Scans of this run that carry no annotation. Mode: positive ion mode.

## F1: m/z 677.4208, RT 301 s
{431.203, 23} {371.243, 19} {287.156, 18} {243.131, 20} {239.155, 32} {180.106, 32} {177.118, 66} {157.090, 22} {155.075, 18} {137.065, 20} {133.090, 100} {126.096, 24} {120.087, 20} {111.047, 18}

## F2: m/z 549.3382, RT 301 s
{265.175, 6} {221.146, 17} {188.110, 8} {180.107, 7} {178.122, 5} {177.118, 81} {166.095, 16} {155.104, 11} {146.099, 6} {144.082, 37} {134.092, 9} {133.091, 100} {124.084, 13} {102.071, 14}

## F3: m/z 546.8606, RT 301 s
{240.114, 17} {221.146, 13} {188.108, 6} {180.108, 7} {178.122, 5} {177.117, 67} {166.096, 14} {155.105, 10} {146.099, 12} {144.081, 26} {134.094, 8} {133.091, 100} {124.084, 9} {102.071, 17}

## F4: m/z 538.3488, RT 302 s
{232.086, 5} {221.146, 6} {181.111, 6} {180.108, 19} {177.118, 46} {175.100, 5} {168.108, 7} {155.104, 13} {146.097, 20} {133.091, 100} {131.073, 6} {124.085, 42} {111.077, 10} {102.072, 44}

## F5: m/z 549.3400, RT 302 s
{221.147, 24} {180.109, 11} {178.121, 8} {177.118, 77} {175.101, 7} {166.096, 14} {155.106, 8} {146.100, 9} {144.082, 37} {134.093, 10} {133.090, 100} {131.076, 8} {124.086, 12} {102.072, 20}

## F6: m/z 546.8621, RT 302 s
{254.126, 8} {240.114, 34} {221.145, 13} {188.110, 10} {180.107, 13} {177.118, 55} {166.094, 19} {155.105, 16} {146.099, 10} {144.083, 22} {133.091, 100} {131.075, 9} {124.085, 21} {102.071, 18}

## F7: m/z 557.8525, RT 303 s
{391.212, 15} {229.164, 15} {221.144, 14} {210.123, 20} {199.100, 14} {188.110, 18} {180.110, 35} {177.118, 89} {168.106, 17} {166.093, 38} {155.105, 17} {144.082, 66} {133.090, 100} {120.085, 19}

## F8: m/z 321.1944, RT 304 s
{275.188, 9} {261.169, 7} {233.173, 12} {196.105, 22} {178.093, 34} {169.112, 5} {168.109, 58} {151.101, 10} {150.098, 100} {137.085, 6} {136.082, 81} {134.101, 8} {126.097, 24} {108.085, 75}

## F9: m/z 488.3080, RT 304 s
{488.309, 16} {197.118, 13} {196.116, 100} {184.115, 6} {180.109, 11} {178.105, 31} {168.110, 4} {110.076, 8}

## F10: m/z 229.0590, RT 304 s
{229.058, 20} {186.070, 5} {185.067, 32} {184.058, 15} {173.066, 5} {168.064, 8} {158.073, 11} {157.071, 100} {155.064, 10} {139.059, 17} {131.055, 11} {129.074, 18} {128.067, 40} {127.059, 8}

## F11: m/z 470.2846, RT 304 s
{470.286, 54} {346.199, 22} {345.196, 100} {344.188, 8} {285.171, 5} {180.108, 7} {166.092, 10} {126.096, 5}

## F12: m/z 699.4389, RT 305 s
{697.370, 36} {463.280, 22} {381.219, 47} {377.166, 25} {321.194, 45} {303.183, 63} {239.157, 40} {180.107, 55} {177.120, 72} {168.110, 46} {150.097, 23} {133.091, 100} {113.063, 25} {108.085, 25}

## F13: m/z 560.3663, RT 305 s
{221.146, 8} {180.109, 5} {177.119, 51} {175.103, 6} {155.106, 18} {146.099, 16} {134.096, 11} {133.091, 100} {131.077, 6} {124.086, 33} {117.096, 4} {111.078, 7} {102.072, 51}

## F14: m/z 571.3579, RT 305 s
{221.148, 19} {188.112, 7} {178.123, 6} {177.119, 60} {175.104, 6} {166.096, 17} {155.106, 13} {146.099, 5} {144.083, 39} {134.095, 8} {133.092, 100} {131.077, 6} {124.086, 12} {102.072, 14}

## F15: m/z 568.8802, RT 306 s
{309.203, 5} {221.148, 14} {199.131, 5} {188.109, 6} {178.125, 7} {177.120, 68} {166.096, 13} {155.105, 13} {146.099, 8} {144.083, 26} {134.096, 9} {133.092, 100} {124.086, 15} {102.072, 15}

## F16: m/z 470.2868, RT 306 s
{470.286, 43} {346.199, 22} {345.196, 100} {344.188, 7} {285.172, 6} {180.109, 7} {166.094, 9}

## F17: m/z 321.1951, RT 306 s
{233.175, 14} {196.103, 22} {194.123, 12} {178.092, 39} {169.110, 8} {168.109, 66} {166.095, 7} {151.103, 9} {150.098, 100} {137.084, 10} {136.082, 70} {134.100, 10} {126.096, 29} {108.086, 94}

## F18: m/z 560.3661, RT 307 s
{557.332, 10} {543.260, 9} {418.175, 17} {213.173, 9} {180.109, 26} {177.118, 39} {168.109, 13} {155.105, 28} {147.095, 8} {146.098, 18} {133.091, 100} {126.098, 11} {124.086, 28} {102.072, 40}

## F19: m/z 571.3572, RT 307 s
{281.170, 25} {265.175, 12} {221.145, 25} {180.108, 44} {177.119, 62} {175.104, 17} {166.098, 32} {146.098, 15} {144.083, 48} {134.097, 13} {133.091, 100} {131.077, 14} {124.085, 27} {102.070, 16}

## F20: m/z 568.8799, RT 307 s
{287.155, 10} {275.132, 10} {221.147, 12} {199.136, 16} {188.107, 14} {180.109, 31} {178.117, 10} {177.118, 66} {166.095, 11} {155.107, 13} {144.084, 14} {133.092, 100} {124.086, 21} {102.073, 11}

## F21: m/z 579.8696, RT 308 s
{221.146, 7} {177.120, 46} {155.105, 19} {146.100, 19} {134.095, 4} {133.092, 100} {131.076, 5} {124.086, 32} {111.078, 6} {102.073, 33}

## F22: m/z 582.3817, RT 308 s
{221.147, 6} {178.123, 4} {177.120, 44} {175.104, 5} {155.105, 20} {146.100, 18} {134.095, 9} {133.092, 100} {131.076, 4} {124.086, 31} {117.095, 5} {111.078, 7} {102.073, 41}

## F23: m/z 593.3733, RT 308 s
{303.183, 8} {221.148, 19} {188.111, 6} {177.120, 67} {175.103, 5} {166.097, 21} {155.105, 11} {146.099, 7} {144.083, 38} {134.095, 8} {133.092, 100} {131.077, 5} {124.086, 16} {102.072, 13}

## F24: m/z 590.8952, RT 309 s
{265.173, 8} {221.148, 15} {188.111, 9} {177.120, 63} {175.103, 7} {166.097, 16} {155.106, 13} {146.101, 6} {144.083, 28} {134.096, 7} {133.092, 100} {131.075, 8} {124.086, 19} {102.073, 16}

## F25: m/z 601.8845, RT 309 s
{375.216, 7} {221.147, 16} {210.124, 8} {188.110, 28} {180.111, 9} {178.124, 10} {177.119, 65} {175.103, 7} {166.096, 37} {155.106, 8} {144.083, 47} {134.095, 9} {133.092, 100} {102.072, 9}

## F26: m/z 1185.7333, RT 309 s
{1185.734, 100} {1181.771, 2} {1180.771, 2} {265.176, 2} {221.149, 2} {205.114, 2} {180.109, 3} {178.122, 4} {177.121, 7} {175.104, 2} {155.077, 4} {134.095, 2} {133.092, 10} {131.076, 2}

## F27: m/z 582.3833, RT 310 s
{460.172, 9} {221.149, 8} {180.111, 21} {177.119, 47} {166.093, 7} {155.106, 21} {146.102, 11} {134.094, 11} {133.092, 100} {131.076, 7} {124.086, 29} {117.095, 7} {111.079, 8} {102.073, 36}

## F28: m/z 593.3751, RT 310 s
{563.352, 14} {438.261, 9} {303.184, 17} {221.147, 18} {180.110, 14} {177.121, 59} {175.106, 7} {166.097, 21} {155.105, 13} {144.084, 28} {134.097, 10} {133.092, 100} {124.087, 8} {102.072, 10}

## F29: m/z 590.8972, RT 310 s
{589.330, 11} {229.161, 7} {221.149, 14} {180.109, 14} {178.125, 9} {177.120, 63} {166.097, 16} {155.106, 12} {146.100, 11} {144.083, 26} {133.092, 100} {131.077, 8} {124.087, 14} {102.072, 22}

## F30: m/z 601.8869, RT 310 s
{221.147, 7} {177.120, 46} {175.106, 6} {166.097, 6} {155.106, 17} {146.100, 17} {144.082, 5} {134.095, 7} {133.092, 100} {131.076, 5} {124.086, 24} {117.097, 5} {111.078, 5} {102.073, 26}

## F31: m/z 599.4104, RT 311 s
{303.188, 14} {221.149, 14} {188.115, 24} {181.112, 17} {180.111, 25} {177.121, 36} {168.110, 15} {166.097, 25} {155.104, 14} {146.101, 18} {144.085, 25} {133.092, 100} {124.085, 16} {102.072, 20}

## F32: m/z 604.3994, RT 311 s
{221.149, 5} {199.136, 4} {177.121, 37} {175.104, 4} {168.115, 5} {155.107, 16} {146.101, 13} {134.096, 7} {133.093, 100} {131.077, 4} {124.087, 29} {102.073, 39}

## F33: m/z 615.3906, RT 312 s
{221.149, 21} {188.111, 11} {178.125, 6} {177.121, 71} {175.106, 7} {166.098, 20} {155.107, 11} {146.101, 6} {144.084, 41} {134.097, 9} {133.093, 100} {131.076, 7} {124.087, 12} {102.072, 16}

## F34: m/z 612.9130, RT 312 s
{593.363, 7} {468.273, 10} {344.188, 7} {221.148, 17} {188.111, 11} {177.121, 61} {175.106, 7} {166.098, 16} {155.106, 15} {146.101, 6} {144.083, 24} {133.093, 100} {124.087, 14} {102.073, 15}

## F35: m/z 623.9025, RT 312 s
{622.061, 35} {466.259, 16} {452.241, 14} {339.150, 15} {311.155, 10} {265.179, 9} {221.149, 26} {188.111, 16} {178.125, 9} {177.121, 79} {166.098, 50} {144.084, 60} {134.096, 11} {133.093, 100}

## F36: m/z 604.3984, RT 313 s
{221.147, 5} {180.110, 14} {177.121, 57} {175.104, 5} {166.099, 6} {155.106, 30} {146.101, 17} {134.096, 10} {133.092, 100} {131.079, 10} {124.087, 38} {117.098, 5} {111.080, 6} {102.073, 62}

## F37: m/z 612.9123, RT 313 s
{594.367, 28} {593.363, 52} {468.272, 43} {345.193, 14} {344.188, 19} {221.148, 22} {180.110, 15} {177.120, 59} {166.098, 27} {155.106, 16} {144.084, 26} {133.092, 100} {124.088, 16} {102.073, 23}

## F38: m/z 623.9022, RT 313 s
{622.060, 21} {466.257, 11} {377.189, 9} {339.149, 9} {311.154, 9} {221.149, 12} {177.121, 52} {166.098, 11} {155.105, 17} {146.100, 20} {144.084, 12} {133.092, 100} {124.086, 21} {102.073, 23}

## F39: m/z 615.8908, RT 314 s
{469.267, 12} {287.157, 11} {221.149, 27} {188.111, 26} {180.111, 37} {177.120, 100} {175.104, 14} {166.098, 43} {155.106, 12} {146.105, 12} {144.084, 66} {133.092, 100} {131.079, 13} {102.072, 20}

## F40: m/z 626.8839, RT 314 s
{626.881, 13} {377.191, 5} {221.149, 7} {199.135, 7} {177.121, 47} {175.105, 6} {155.106, 22} {146.101, 16} {134.096, 7} {133.093, 100} {131.076, 4} {124.086, 30} {117.097, 4} {102.073, 32}

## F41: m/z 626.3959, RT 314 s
{377.179, 6} {221.142, 5} {178.118, 5} {177.116, 53} {175.101, 5} {155.102, 22} {146.097, 18} {134.092, 8} {133.089, 100} {131.073, 5} {124.083, 27} {117.094, 5} {111.075, 5} {102.070, 46}

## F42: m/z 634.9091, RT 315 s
{511.238, 13} {510.236, 36} {343.137, 10} {221.143, 19} {188.105, 9} {177.115, 62} {175.101, 9} {166.093, 18} {155.103, 17} {146.097, 8} {144.080, 31} {133.089, 100} {124.083, 17} {102.070, 18}

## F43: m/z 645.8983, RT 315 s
{502.267, 16} {378.183, 7} {377.179, 12} {232.133, 9} {221.142, 22} {210.119, 11} {188.107, 22} {177.116, 86} {175.099, 7} {166.093, 42} {155.102, 11} {144.080, 64} {134.092, 8} {133.089, 100}

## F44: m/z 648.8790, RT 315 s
{648.881, 100} {646.868, 3} {646.369, 4} {645.874, 9} {645.366, 7} {377.181, 3} {221.143, 4} {210.121, 4} {188.106, 6} {177.116, 13} {175.099, 3} {166.092, 8} {144.080, 16} {133.089, 14}

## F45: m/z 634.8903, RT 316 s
{512.231, 7} {511.225, 35} {510.220, 100} {344.128, 6} {343.127, 33} {221.136, 13} {177.110, 49} {175.094, 6} {166.089, 17} {155.097, 10} {144.075, 25} {133.085, 86} {124.080, 10} {102.066, 13}

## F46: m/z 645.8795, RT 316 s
{502.248, 11} {377.167, 11} {221.137, 15} {199.124, 9} {177.110, 71} {175.096, 8} {166.088, 12} {155.098, 23} {146.092, 23} {144.076, 29} {133.085, 100} {131.070, 5} {124.080, 21} {102.067, 25}

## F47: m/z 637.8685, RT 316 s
{636.306, 12} {635.303, 28} {512.227, 13} {511.220, 44} {510.221, 100} {344.168, 12} {343.128, 29} {221.135, 17} {177.109, 47} {166.089, 21} {144.076, 27} {133.085, 82} {124.079, 15} {102.068, 15}

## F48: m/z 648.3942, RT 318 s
{221.137, 9} {199.125, 5} {178.115, 6} {177.112, 50} {175.096, 6} {168.107, 6} {155.099, 21} {146.093, 16} {134.089, 9} {133.086, 100} {131.070, 6} {124.081, 26} {111.073, 4} {102.068, 42}

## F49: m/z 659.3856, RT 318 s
{221.138, 21} {199.124, 7} {188.103, 11} {178.115, 9} {177.112, 73} {175.096, 8} {166.089, 30} {155.098, 14} {146.093, 7} {144.076, 43} {134.089, 9} {133.086, 100} {124.081, 13} {102.068, 20}

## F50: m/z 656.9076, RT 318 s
{221.138, 24} {210.115, 7} {199.123, 8} {188.101, 9} {178.115, 8} {177.111, 61} {166.090, 22} {155.099, 14} {146.094, 8} {144.076, 31} {134.090, 7} {133.086, 100} {124.080, 15} {102.068, 16}

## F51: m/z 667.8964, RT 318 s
{265.166, 14} {232.127, 9} {221.138, 29} {210.115, 14} {188.102, 25} {177.111, 89} {175.097, 9} {166.089, 46} {155.098, 10} {144.076, 59} {134.090, 9} {133.086, 100} {124.082, 8} {102.067, 13}

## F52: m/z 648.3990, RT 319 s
{484.247, 7} {377.179, 19} {221.139, 11} {199.124, 11} {178.114, 9} {177.113, 50} {175.098, 12} {155.100, 21} {146.097, 26} {133.086, 100} {131.073, 10} {124.081, 32} {111.073, 8} {102.067, 49}

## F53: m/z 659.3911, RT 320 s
{657.368, 10} {243.124, 10} {221.140, 28} {210.119, 14} {188.102, 13} {180.105, 19} {177.112, 81} {166.090, 23} {155.100, 16} {146.096, 16} {144.078, 41} {133.087, 100} {124.083, 17} {102.068, 17}

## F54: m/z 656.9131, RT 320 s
{499.274, 9} {498.257, 7} {265.164, 7} {221.142, 20} {180.102, 20} {177.114, 71} {166.089, 18} {155.102, 11} {144.078, 25} {134.089, 10} {133.087, 100} {131.074, 10} {124.082, 10} {102.068, 16}

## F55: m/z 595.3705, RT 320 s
{595.366, 76} {593.345, 7} {472.280, 12} {471.280, 81} {470.280, 100} {469.264, 5} {346.192, 38} {345.190, 80} {344.179, 29} {343.171, 10} {303.175, 6} {180.104, 7} {166.089, 16} {126.093, 8}

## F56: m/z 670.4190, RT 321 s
{221.142, 12} {177.115, 56} {175.098, 5} {168.110, 7} {155.101, 22} {146.097, 21} {134.091, 6} {133.089, 100} {131.074, 5} {124.083, 28} {111.074, 5} {102.069, 33}

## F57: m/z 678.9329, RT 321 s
{221.142, 19} {199.128, 7} {188.106, 11} {177.115, 66} {175.098, 8} {166.093, 20} {155.101, 17} {146.096, 9} {144.079, 28} {134.092, 9} {133.089, 100} {131.072, 10} {124.083, 16} {102.070, 22}

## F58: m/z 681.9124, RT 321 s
{221.141, 22} {210.119, 8} {188.106, 15} {177.115, 71} {175.099, 7} {168.110, 6} {166.093, 30} {155.101, 12} {146.095, 8} {144.080, 46} {134.093, 11} {133.089, 100} {124.083, 11} {102.070, 9}

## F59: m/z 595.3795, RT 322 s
{595.373, 71} {472.285, 11} {471.285, 82} {470.996, 4} {470.286, 100} {347.197, 4} {346.196, 40} {345.195, 85} {344.183, 17} {343.176, 6} {303.179, 6} {180.107, 9} {166.091, 18} {126.095, 9}

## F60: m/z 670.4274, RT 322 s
{221.142, 8} {199.135, 5} {180.106, 5} {178.118, 9} {177.117, 52} {168.111, 6} {164.110, 5} {155.102, 26} {146.098, 19} {134.093, 9} {133.090, 100} {131.074, 6} {124.084, 25} {102.071, 37}

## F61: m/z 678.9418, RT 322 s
{265.172, 8} {221.144, 25} {199.130, 7} {188.109, 14} {177.117, 62} {175.102, 10} {166.094, 24} {155.104, 13} {146.097, 13} {144.081, 24} {134.094, 6} {133.090, 100} {124.085, 15} {102.071, 15}

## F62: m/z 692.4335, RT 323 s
{221.144, 10} {199.132, 7} {178.120, 5} {177.117, 50} {175.100, 6} {168.111, 6} {155.104, 21} {146.097, 15} {134.093, 7} {133.090, 100} {131.074, 6} {124.084, 25} {111.077, 5} {102.071, 34}

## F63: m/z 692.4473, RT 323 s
{221.147, 10} {199.132, 6} {177.119, 51} {175.103, 6} {168.113, 4} {155.104, 23} {146.099, 18} {134.094, 7} {133.091, 100} {131.075, 5} {124.086, 33} {117.096, 6} {113.065, 6} {102.072, 35}

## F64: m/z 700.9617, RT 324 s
{221.147, 21} {199.132, 7} {188.110, 12} {178.122, 6} {177.119, 62} {175.102, 7} {166.096, 21} {155.105, 11} {146.100, 10} {144.082, 32} {133.091, 100} {131.075, 8} {124.085, 15} {102.072, 17}

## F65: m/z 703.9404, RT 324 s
{221.146, 22} {210.123, 8} {199.131, 8} {188.110, 16} {178.121, 8} {177.119, 77} {175.103, 8} {166.095, 33} {155.104, 13} {144.082, 42} {134.095, 9} {133.091, 100} {124.085, 10} {102.071, 13}

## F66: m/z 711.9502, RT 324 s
{221.146, 20} {210.125, 7} {199.131, 8} {188.110, 14} {178.122, 11} {177.119, 74} {175.102, 11} {166.096, 26} {155.104, 24} {146.098, 15} {144.082, 40} {133.091, 100} {124.086, 18} {102.072, 14}

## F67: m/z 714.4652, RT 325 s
{221.148, 14} {199.134, 7} {177.120, 63} {175.104, 10} {168.114, 8} {155.106, 24} {146.100, 22} {144.083, 6} {134.095, 7} {133.092, 100} {131.076, 7} {124.086, 29} {117.097, 6} {102.073, 35}

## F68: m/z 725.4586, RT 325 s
{265.176, 8} {221.148, 25} {210.125, 9} {188.111, 18} {177.120, 70} {175.104, 7} {166.097, 35} {155.106, 13} {146.100, 7} {144.083, 46} {133.092, 100} {131.075, 7} {124.086, 11} {102.072, 9}

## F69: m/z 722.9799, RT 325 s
{265.176, 7} {221.149, 27} {199.134, 7} {188.111, 15} {177.120, 76} {175.104, 8} {166.097, 23} {155.106, 17} {146.100, 8} {144.083, 33} {133.092, 100} {131.075, 7} {124.086, 12} {102.073, 13}

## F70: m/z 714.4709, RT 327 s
{221.149, 11} {199.136, 9} {178.124, 7} {177.121, 65} {175.107, 8} {155.107, 29} {146.100, 16} {134.096, 8} {133.093, 100} {131.077, 7} {124.087, 26} {117.096, 8} {111.078, 8} {102.073, 38}

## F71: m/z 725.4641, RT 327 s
{265.180, 7} {221.149, 25} {210.127, 7} {188.113, 19} {178.125, 9} {177.121, 71} {175.106, 7} {166.098, 31} {155.107, 10} {144.084, 45} {134.096, 11} {133.093, 100} {124.086, 12} {102.074, 10}

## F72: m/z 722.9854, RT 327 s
{265.179, 6} {221.150, 20} {199.137, 6} {188.112, 11} {177.121, 67} {175.105, 8} {166.098, 20} {155.107, 10} {146.100, 8} {144.084, 33} {133.093, 100} {131.077, 6} {124.086, 16} {102.073, 13}

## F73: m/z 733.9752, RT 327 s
{221.149, 13} {199.135, 6} {188.112, 7} {177.121, 64} {175.106, 7} {168.113, 6} {166.098, 11} {155.106, 22} {146.101, 14} {144.084, 17} {134.095, 7} {133.093, 100} {124.087, 19} {102.073, 19}

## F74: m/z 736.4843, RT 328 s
{221.149, 13} {199.134, 5} {178.123, 4} {177.121, 62} {175.103, 7} {168.114, 5} {155.106, 20} {146.101, 17} {134.096, 6} {133.093, 100} {131.077, 6} {124.087, 26} {117.098, 5} {102.073, 30}

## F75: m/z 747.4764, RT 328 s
{265.177, 8} {221.150, 26} {210.127, 7} {188.112, 18} {177.121, 73} {175.104, 7} {166.098, 30} {155.106, 11} {144.084, 38} {134.096, 7} {133.093, 100} {131.077, 9} {124.086, 9} {102.073, 10}

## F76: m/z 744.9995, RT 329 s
{221.150, 25} {210.126, 7} {199.136, 7} {188.113, 12} {177.121, 68} {175.104, 7} {166.098, 24} {155.107, 13} {146.100, 9} {144.084, 30} {134.096, 7} {133.093, 100} {124.087, 7} {102.073, 11}

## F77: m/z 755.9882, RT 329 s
{265.177, 7} {254.155, 11} {232.140, 10} {221.149, 26} {210.127, 11} {188.113, 35} {177.120, 79} {175.105, 12} {166.098, 51} {155.107, 11} {144.084, 57} {134.096, 10} {133.093, 100} {124.088, 13}

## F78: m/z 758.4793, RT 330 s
{221.148, 15} {199.135, 10} {177.120, 66} {175.104, 9} {168.114, 9} {166.096, 7} {155.106, 22} {146.100, 15} {144.083, 10} {134.096, 8} {133.092, 100} {131.076, 7} {124.087, 25} {102.073, 21}

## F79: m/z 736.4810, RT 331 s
{305.193, 6} {221.148, 10} {180.109, 11} {178.125, 9} {177.119, 44} {175.104, 7} {168.115, 9} {155.106, 21} {146.099, 10} {134.096, 6} {133.092, 100} {131.077, 9} {124.088, 25} {102.072, 38}

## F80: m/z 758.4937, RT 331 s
{221.148, 11} {199.134, 9} {178.124, 5} {177.120, 50} {175.104, 9} {168.112, 8} {155.106, 16} {146.100, 15} {144.083, 7} {134.095, 7} {133.092, 100} {131.076, 8} {124.087, 27} {102.073, 23}

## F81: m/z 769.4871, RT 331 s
{265.176, 7} {221.148, 22} {210.125, 9} {188.111, 17} {178.124, 8} {177.120, 60} {175.104, 7} {166.098, 27} {155.106, 12} {144.083, 42} {133.092, 100} {131.077, 8} {124.086, 10} {102.072, 9}

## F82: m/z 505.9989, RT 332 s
{221.148, 6} {180.109, 7} {177.121, 39} {175.103, 4} {155.105, 10} {146.101, 14} {134.096, 7} {133.092, 100} {131.077, 4} {124.086, 31} {117.096, 6} {111.079, 7} {102.073, 44}

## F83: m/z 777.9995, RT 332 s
{265.177, 10} {221.148, 19} {199.133, 11} {188.113, 15} {177.120, 77} {175.105, 11} {168.114, 8} {166.097, 19} {155.106, 20} {146.100, 13} {144.084, 26} {133.092, 100} {124.087, 15} {102.073, 15}

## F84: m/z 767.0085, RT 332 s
{221.149, 23} {210.124, 8} {188.112, 9} {180.109, 14} {177.120, 66} {175.105, 9} {166.097, 17} {155.106, 19} {146.100, 9} {144.083, 31} {133.092, 100} {131.076, 7} {124.085, 15} {102.072, 11}

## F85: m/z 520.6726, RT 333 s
{221.147, 5} {177.119, 33} {175.103, 4} {155.105, 13} {146.099, 16} {134.094, 6} {133.092, 100} {131.075, 6} {124.086, 31} {117.096, 4} {111.077, 5} {102.072, 50}

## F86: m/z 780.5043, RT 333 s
{221.147, 17} {199.132, 9} {188.112, 6} {177.119, 58} {175.104, 9} {168.113, 6} {166.096, 6} {155.105, 18} {146.100, 21} {134.095, 6} {133.092, 100} {124.086, 23} {117.096, 6} {102.072, 29}

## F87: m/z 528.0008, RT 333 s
{525.313, 9} {481.286, 8} {437.253, 8} {393.226, 9} {221.147, 13} {177.119, 57} {168.114, 9} {166.096, 10} {155.105, 13} {146.100, 22} {144.083, 25} {133.092, 100} {124.086, 27} {102.072, 38}

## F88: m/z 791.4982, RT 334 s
{221.146, 26} {199.132, 9} {188.111, 18} {177.119, 69} {175.105, 11} {166.096, 30} {155.106, 15} {146.099, 10} {144.083, 49} {134.094, 15} {133.091, 100} {124.086, 10} {117.096, 9} {102.071, 9}

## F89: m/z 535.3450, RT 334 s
{221.146, 5} {177.119, 41} {155.105, 15} {146.099, 20} {134.094, 7} {133.091, 100} {131.075, 4} {124.085, 31} {111.078, 5} {102.072, 47}

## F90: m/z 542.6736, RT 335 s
{481.281, 7} {437.251, 8} {349.197, 7} {221.146, 11} {177.119, 61} {168.113, 8} {166.097, 12} {155.104, 12} {146.099, 19} {144.082, 24} {134.094, 6} {133.091, 100} {124.085, 33} {102.072, 39}

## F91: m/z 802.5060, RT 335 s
{221.146, 14} {199.132, 6} {178.120, 6} {177.119, 56} {175.102, 9} {166.098, 7} {155.104, 22} {146.100, 18} {144.082, 9} {134.095, 9} {133.091, 100} {131.075, 6} {124.085, 20} {102.072, 22}

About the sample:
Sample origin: Homo sapiens
Acquired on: maXis
Study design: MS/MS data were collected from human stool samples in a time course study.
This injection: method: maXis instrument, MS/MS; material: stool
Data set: Human Stool Study from Human Stool
